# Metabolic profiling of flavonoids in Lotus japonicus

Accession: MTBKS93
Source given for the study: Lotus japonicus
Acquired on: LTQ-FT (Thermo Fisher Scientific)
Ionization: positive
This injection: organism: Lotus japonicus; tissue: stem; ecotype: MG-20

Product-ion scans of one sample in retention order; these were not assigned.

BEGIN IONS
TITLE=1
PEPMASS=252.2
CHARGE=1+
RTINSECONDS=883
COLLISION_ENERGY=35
115.1 1
172.9 2
174.0 3
175.0 4
190.0 4
194.9 2
207.1 100
208.1 14
210.0 2
211.1 4
231.2 1
232.2 2
233.2 1
234.0 3
235.1 6
END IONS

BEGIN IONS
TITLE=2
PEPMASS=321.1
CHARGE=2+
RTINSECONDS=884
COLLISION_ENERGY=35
130.1 80
193.0 10
238.9 8
247.7 8
256.6 100
257.3 30
279.2 14
280.4 11
289.7 38
303.5 8
312.4 67
313.3 24
383.1 92
384.1 14
423.0 11
512.1 75
513.1 10
552.2 10
END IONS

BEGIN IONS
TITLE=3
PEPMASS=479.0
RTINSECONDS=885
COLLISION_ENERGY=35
438.0 100
439.1 20
454.7 2
455.5 16
456.5 2
END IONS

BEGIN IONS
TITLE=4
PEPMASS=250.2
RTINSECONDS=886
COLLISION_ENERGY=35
101.1 5
115.0 32
116.2 3
117.0 11
133.0 2
135.1 1
173.0 100
174.0 9
174.9 7
191.4 1
208.9 2
231.0 7
END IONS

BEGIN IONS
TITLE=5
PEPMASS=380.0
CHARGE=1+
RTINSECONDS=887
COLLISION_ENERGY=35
310.0 18
311.0 46
312.0 100
313.0 13
END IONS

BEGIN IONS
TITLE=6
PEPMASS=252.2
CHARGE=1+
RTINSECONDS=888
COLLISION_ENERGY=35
117.0 1
175.0 5
189.9 3
195.2 1
205.1 1
207.1 100
208.2 11
210.0 2
211.1 3
228.9 1
231.2 1
233.1 2
234.0 2
235.0 2
END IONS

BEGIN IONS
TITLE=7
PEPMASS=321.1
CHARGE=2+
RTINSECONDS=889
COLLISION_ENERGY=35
130.0 68
131.2 6
193.2 7
238.7 6
247.7 6
256.7 100
257.6 12
276.3 6
280.9 6
289.7 29
312.5 48
313.3 13
383.1 76
384.0 12
385.2 8
512.1 52
513.1 15
552.1 11
END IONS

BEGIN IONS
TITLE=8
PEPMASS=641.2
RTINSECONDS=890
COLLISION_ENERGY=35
225.1 1
383.1 81
384.1 14
423.2 2
424.3 1
494.1 5
495.2 1
512.1 100
513.2 17
552.2 2
622.6 2
623.2 14
624.3 4
END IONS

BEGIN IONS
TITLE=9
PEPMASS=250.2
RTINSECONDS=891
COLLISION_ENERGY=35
101.1 5
115.0 31
116.3 4
117.1 11
133.0 1
173.0 100
174.0 12
175.1 8
191.0 1
209.1 1
230.9 4
END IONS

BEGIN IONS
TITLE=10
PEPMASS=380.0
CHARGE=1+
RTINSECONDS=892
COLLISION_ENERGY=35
309.9 17
311.0 43
312.0 100
313.0 13
END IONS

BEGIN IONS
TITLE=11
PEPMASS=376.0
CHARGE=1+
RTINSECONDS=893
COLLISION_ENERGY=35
307.9 100
308.9 12
END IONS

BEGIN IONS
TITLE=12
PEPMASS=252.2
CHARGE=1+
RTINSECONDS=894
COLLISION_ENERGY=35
115.2 1
116.1 1
117.0 2
136.2 1
173.1 2
174.1 2
175.0 3
176.2 1
190.0 3
205.1 1
207.1 100
208.1 8
210.1 2
211.1 1
233.1 2
234.0 2
235.1 2
END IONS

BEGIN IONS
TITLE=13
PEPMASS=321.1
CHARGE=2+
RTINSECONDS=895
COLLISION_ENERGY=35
130.0 77
238.6 6
247.5 7
256.7 100
257.6 10
280.7 10
289.5 24
290.2 9
312.5 59
313.3 21
383.0 84
384.1 19
385.1 11
423.1 7
512.1 69
513.2 18
514.1 13
552.1 17
END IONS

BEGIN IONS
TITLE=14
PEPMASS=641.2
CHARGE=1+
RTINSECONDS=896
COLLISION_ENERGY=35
225.1 1
383.1 99
384.1 16
423.2 2
494.2 5
495.4 1
512.1 100
513.2 19
552.1 3
623.1 19
624.2 5
END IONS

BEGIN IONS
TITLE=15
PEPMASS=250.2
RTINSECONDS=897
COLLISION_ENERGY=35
101.0 6
115.0 31
116.0 2
117.0 13
118.1 1
133.0 2
173.0 100
174.1 9
175.0 8
176.0 1
191.1 2
205.3 1
208.9 1
231.0 7
233.1 1
END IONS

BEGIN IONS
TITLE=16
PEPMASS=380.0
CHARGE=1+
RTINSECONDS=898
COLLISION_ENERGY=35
309.9 16
310.9 43
311.9 100
312.9 11
END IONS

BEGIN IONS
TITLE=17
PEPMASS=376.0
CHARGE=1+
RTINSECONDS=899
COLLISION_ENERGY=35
307.9 100
308.9 11
END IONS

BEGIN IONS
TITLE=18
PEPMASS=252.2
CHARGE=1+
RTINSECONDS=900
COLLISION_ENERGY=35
117.2 1
169.2 1
173.1 3
174.0 1
175.0 4
190.1 4
195.1 2
196.7 1
205.0 1
207.0 100
208.1 12
210.1 2
211.1 3
231.5 1
233.0 1
234.1 3
235.1 3
236.2 1
END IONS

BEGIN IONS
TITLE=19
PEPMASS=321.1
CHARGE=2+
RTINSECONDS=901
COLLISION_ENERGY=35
130.0 64
231.1 5
247.7 4
256.7 100
257.7 7
280.4 5
281.0 5
289.7 25
303.2 5
312.1 11
312.8 40
383.1 82
384.1 15
385.0 10
423.1 11
512.1 54
513.1 11
552.1 11
END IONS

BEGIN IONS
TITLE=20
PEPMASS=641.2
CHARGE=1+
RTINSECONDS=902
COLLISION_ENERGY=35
225.3 1
383.1 90
384.2 12
423.2 3
494.2 5
512.1 100
513.1 17
552.1 3
553.3 1
623.1 20
624.1 4
END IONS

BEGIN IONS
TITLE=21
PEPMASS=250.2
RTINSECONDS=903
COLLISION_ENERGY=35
101.0 5
115.0 31
116.1 3
117.1 11
133.1 2
173.0 100
174.0 9
174.9 7
191.1 1
209.1 2
231.1 5
232.2 1
END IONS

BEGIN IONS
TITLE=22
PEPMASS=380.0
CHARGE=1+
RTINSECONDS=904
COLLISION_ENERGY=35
309.9 18
310.9 44
311.9 100
313.0 13
END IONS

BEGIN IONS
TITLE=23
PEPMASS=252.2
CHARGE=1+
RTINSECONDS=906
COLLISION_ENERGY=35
114.9 1
117.0 2
145.1 1
162.9 2
173.0 2
175.0 4
190.2 1
195.1 2
197.3 2
207.0 100
208.2 11
210.0 1
211.0 3
230.5 2
233.2 1
234.2 2
235.0 3
243.2 2
END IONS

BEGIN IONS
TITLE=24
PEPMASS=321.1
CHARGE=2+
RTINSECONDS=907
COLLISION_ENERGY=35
130.1 62
231.2 4
238.7 5
247.8 10
256.7 100
257.7 10
280.7 8
289.7 26
312.5 54
313.3 11
383.1 82
384.1 12
385.0 7
423.2 10
512.1 52
513.2 11
514.1 7
552.3 10
END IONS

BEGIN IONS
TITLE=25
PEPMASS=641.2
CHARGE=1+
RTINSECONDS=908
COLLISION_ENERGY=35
225.1 1
383.1 86
384.1 13
423.2 2
494.2 5
495.3 2
512.1 100
513.2 15
552.1 2
623.1 15
624.1 5
END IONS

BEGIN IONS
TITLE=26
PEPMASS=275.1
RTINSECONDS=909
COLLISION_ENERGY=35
185.0 62
193.2 70
199.2 28
221.2 53
228.4 30
229.1 52
230.1 38
233.1 61
234.2 43
235.0 25
239.0 82
245.9 21
253.0 47
253.8 61
256.2 22
257.1 100
257.9 52
267.5 26
END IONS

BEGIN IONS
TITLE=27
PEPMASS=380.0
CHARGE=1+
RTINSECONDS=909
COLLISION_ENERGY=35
310.0 26
311.1 57
312.0 100
313.0 14
END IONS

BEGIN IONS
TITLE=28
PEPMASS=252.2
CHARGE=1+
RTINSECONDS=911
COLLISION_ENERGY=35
115.0 1
127.2 2
136.1 8
145.0 5
162.9 10
169.1 2
174.0 2
175.1 3
190.2 2
197.1 2
199.1 5
207.1 100
208.1 10
211.0 4
230.6 1
232.9 3
234.1 3
235.1 3
END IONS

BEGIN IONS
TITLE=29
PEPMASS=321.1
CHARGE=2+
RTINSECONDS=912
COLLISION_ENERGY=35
130.1 78
131.0 6
256.7 100
257.7 10
276.5 8
280.7 6
289.7 27
312.1 16
312.8 53
313.7 7
383.1 97
384.1 12
385.2 13
423.2 9
512.1 71
513.1 15
514.2 7
552.1 11
END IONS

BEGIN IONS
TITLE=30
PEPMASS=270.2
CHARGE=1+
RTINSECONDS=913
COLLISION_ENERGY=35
225.1 3
252.9 100
253.9 3
END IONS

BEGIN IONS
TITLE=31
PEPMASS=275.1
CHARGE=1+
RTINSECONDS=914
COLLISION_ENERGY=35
161.1 15
163.5 19
185.1 53
192.8 67
210.2 15
217.3 12
221.1 85
229.4 55
232.4 29
234.1 18
238.9 100
239.9 17
247.2 19
253.8 25
255.1 16
256.2 36
257.0 31
265.3 24
END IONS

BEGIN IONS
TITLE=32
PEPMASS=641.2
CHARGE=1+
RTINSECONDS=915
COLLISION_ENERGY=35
383.1 83
384.1 11
423.2 2
494.1 4
512.2 100
513.3 16
552.1 2
622.5 1
623.2 15
624.2 4
END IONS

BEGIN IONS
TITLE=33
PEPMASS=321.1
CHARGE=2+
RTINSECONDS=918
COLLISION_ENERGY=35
130.1 52
231.1 3
238.8 4
247.8 7
256.7 100
257.8 10
280.8 8
289.7 20
312.5 43
313.5 8
383.1 74
384.1 8
385.1 9
423.1 7
512.1 48
513.2 12
514.2 5
552.2 6
END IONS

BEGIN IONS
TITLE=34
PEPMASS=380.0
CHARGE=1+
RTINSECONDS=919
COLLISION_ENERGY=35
309.9 14
310.9 41
311.9 100
313.0 13
END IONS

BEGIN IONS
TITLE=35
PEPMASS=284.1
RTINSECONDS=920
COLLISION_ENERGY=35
152.0 100
153.0 6
153.9 1
155.2 1
156.2 2
157.2 2
194.1 7
196.2 5
201.1 9
202.1 1
222.2 4
230.2 1
238.1 12
239.2 4
240.2 47
241.2 7
266.2 11
266.9 6
END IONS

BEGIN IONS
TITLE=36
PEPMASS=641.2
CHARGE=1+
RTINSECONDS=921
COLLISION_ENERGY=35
225.0 1
383.1 93
384.2 13
423.2 2
494.1 5
512.1 100
513.1 14
552.1 2
623.1 19
624.2 4
END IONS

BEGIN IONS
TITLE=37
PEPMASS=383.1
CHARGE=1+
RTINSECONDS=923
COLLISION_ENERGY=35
145.2 3
203.1 14
217.2 7
221.1 11
227.2 6
228.2 2
245.1 10
246.1 2
263.0 69
264.2 10
299.1 2
314.0 13
329.0 6
347.1 16
348.1 10
364.1 2
365.1 100
366.1 18
END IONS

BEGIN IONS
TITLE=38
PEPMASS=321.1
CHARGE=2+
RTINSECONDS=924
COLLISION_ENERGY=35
130.0 55
131.1 4
238.9 6
247.6 11
256.7 100
257.7 7
280.9 6
289.7 31
312.4 54
313.3 12
383.0 78
384.1 11
385.2 7
423.1 8
512.1 67
513.2 11
514.2 7
552.2 12
END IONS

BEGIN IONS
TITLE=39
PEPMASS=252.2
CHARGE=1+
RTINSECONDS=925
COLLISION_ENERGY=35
114.9 1
173.1 2
174.2 2
175.1 3
190.1 2
195.1 2
197.0 1
204.9 2
207.1 100
208.1 10
209.2 1
211.1 2
233.1 2
234.0 3
235.0 2
END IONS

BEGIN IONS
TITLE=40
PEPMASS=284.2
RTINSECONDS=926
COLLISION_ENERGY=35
152.1 77
153.2 5
155.2 2
156.2 2
157.1 4
194.2 13
195.2 2
196.2 12
197.3 2
201.1 19
202.1 2
222.1 9
238.2 24
239.3 8
240.2 100
241.1 14
266.2 23
267.1 8
END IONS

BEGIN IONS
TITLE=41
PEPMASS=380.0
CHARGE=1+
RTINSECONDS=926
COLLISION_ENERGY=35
310.0 16
311.0 41
312.0 100
313.0 12
END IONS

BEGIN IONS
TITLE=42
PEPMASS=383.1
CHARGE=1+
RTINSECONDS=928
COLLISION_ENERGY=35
145.1 4
175.1 2
203.1 12
217.1 6
221.1 12
227.1 6
245.1 12
263.1 67
264.2 10
299.2 3
313.9 18
315.0 3
329.0 6
347.1 17
348.2 10
364.0 5
365.1 100
366.1 20
END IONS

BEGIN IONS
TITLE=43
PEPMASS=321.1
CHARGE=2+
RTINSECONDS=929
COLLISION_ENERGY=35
130.1 65
193.2 8
247.7 7
256.6 100
257.3 37
279.2 11
280.3 7
289.6 19
304.1 10
312.4 48
313.2 15
383.1 90
384.1 19
385.1 9
423.2 8
512.1 71
513.2 12
552.2 12
END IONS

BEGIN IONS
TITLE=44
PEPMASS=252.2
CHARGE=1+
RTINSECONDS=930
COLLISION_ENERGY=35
115.1 2
116.2 1
117.2 1
151.0 2
173.1 2
174.0 1
175.1 5
190.2 3
195.1 2
205.1 2
207.1 100
208.1 10
210.1 1
211.1 3
231.3 2
233.0 2
234.1 5
235.1 3
END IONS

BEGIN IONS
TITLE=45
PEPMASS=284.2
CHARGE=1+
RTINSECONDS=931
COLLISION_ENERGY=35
141.2 1
152.2 2
155.4 2
157.1 4
185.2 2
194.1 13
195.1 1
196.2 11
201.2 16
202.2 2
222.2 11
238.1 22
239.1 4
240.2 100
241.1 13
266.1 15
267.0 6
END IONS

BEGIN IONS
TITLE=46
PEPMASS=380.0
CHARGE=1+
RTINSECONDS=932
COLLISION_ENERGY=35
251.2 1
310.0 14
310.9 38
311.9 100
313.1 12
END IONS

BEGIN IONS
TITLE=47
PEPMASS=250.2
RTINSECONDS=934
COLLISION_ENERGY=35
101.0 6
115.0 27
116.2 3
117.1 12
133.0 2
173.0 100
174.0 11
175.1 8
191.1 1
209.0 1
231.0 6
END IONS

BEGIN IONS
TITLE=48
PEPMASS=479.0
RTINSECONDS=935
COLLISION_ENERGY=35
438.0 100
439.0 17
454.7 1
455.5 14
456.6 3
END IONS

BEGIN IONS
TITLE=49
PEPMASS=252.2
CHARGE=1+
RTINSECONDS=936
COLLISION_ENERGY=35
173.1 1
174.1 2
175.1 3
190.1 2
195.0 2
205.1 2
207.0 100
208.2 9
210.0 1
211.0 2
228.7 2
230.7 1
231.6 2
233.1 2
234.1 2
235.2 2
END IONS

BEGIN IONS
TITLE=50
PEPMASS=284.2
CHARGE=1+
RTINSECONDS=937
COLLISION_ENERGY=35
157.2 4
194.2 14
195.5 2
196.2 9
199.2 1
201.1 19
202.2 2
222.1 10
223.1 2
238.2 24
239.3 4
240.2 100
241.2 15
266.2 19
267.1 4
END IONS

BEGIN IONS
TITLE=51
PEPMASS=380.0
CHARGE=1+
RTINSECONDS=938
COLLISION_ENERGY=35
251.1 2
310.0 22
311.1 52
312.0 100
313.0 11
END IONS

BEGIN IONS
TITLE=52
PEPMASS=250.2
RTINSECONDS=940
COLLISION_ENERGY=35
101.0 6
115.0 34
116.1 3
117.0 12
132.9 2
173.1 100
174.1 10
175.0 7
191.1 1
209.0 2
230.9 5
END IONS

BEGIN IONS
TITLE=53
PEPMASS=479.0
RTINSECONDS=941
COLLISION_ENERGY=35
340.1 1
340.8 1
437.9 100
438.9 16
455.4 16
456.5 2
END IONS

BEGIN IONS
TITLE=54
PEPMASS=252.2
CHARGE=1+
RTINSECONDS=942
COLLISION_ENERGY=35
115.1 1
117.0 1
173.0 1
174.1 2
175.1 4
189.9 1
207.1 100
208.1 11
211.1 2
233.5 1
234.1 2
235.0 3
END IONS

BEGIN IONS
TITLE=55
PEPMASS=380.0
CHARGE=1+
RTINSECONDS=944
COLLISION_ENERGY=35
251.1 1
309.9 19
311.0 42
311.9 100
313.0 13
END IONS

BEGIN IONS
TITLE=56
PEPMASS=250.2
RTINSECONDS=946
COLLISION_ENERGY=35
101.0 6
115.0 30
116.0 3
117.0 12
133.0 2
173.0 100
174.0 11
174.9 7
209.0 2
230.9 5
END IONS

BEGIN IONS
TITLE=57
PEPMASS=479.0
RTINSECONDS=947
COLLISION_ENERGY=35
437.9 100
438.9 17
455.0 5
455.6 11
456.6 3
END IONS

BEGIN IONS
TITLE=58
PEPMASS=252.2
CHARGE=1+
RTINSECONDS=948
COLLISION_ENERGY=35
117.0 1
173.4 1
174.9 5
190.2 2
195.1 2
197.1 1
207.1 100
208.2 15
209.9 2
211.0 2
231.8 1
232.9 2
234.0 2
235.1 1
236.2 1
244.0 1
END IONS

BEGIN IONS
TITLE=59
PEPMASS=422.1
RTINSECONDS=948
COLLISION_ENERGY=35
171.0 31
172.1 3
260.0 100
261.0 9
302.1 2
386.0 2
403.0 2
404.1 7
405.0 3
END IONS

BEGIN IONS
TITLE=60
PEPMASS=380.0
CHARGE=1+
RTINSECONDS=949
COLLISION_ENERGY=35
310.0 15
311.0 44
312.0 100
313.1 10
361.0 1
END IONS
